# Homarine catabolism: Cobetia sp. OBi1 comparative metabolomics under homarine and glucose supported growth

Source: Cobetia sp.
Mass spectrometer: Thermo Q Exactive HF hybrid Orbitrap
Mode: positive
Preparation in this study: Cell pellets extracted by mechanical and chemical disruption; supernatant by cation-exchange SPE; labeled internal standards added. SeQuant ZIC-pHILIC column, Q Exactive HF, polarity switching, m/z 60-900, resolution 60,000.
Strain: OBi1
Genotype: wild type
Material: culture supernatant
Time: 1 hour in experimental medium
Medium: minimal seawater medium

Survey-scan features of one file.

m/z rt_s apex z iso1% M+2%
322.911 815 2.2e4 - - -
233.968 815 2.1e4 - - -
296.927 815 1.9e4 - - -
197.009 815 1.9e4 - - -
297.961 816 5.0e4 - - -
144.928 816 4.3e4 - - -
374.904 816 3.9e4 - - -
294.952 816 3.1e4 - - -
274.995 816 3.1e4 - - -
106.053 816 2.5e4 - - -
203.956 816 2.1e4 - - -
165.071 816 1.9e4 - - -
334.961 816 1.9e4 - - -
257.968 817 2.9e4 - - -
202.922 818 2.5e4 - - -
71.061 819 1.5e5 - - -
343.155 820 1.9e4 - - -
454.861 820 1.9e4 - - -
453.904 820 1.8e4 - - -
449.906 823 2.9e4 - - -
180.895 823 2.4e4 - - -
444.950 823 1.9e4 - - -
240.957 825 4.7e4 - - -
224.979 825 4.4e4 - - -
381.038 825 2.9e4 - - -
216.980 825 2.2e4 - - -
358.873 825 1.9e4 - - -
348.962 827 2.7e4 - - -
354.051 827 2.5e4 - - -
239.923 827 2.0e4 - - -
90.056 827 1.7e4 - - -
71.061 828 1.5e5 - - -
134.967 828 2.3e4 - - -
211.170 829 2.1e4 - - -
289.926 829 2.1e4 - - -
222.951 829 1.8e4 - - -
164.921 830 9.3e4 - - -
217.008 830 2.1e4 - - -
353.918 830 2.0e4 - - -
195.026 832 2.9e4 - - -
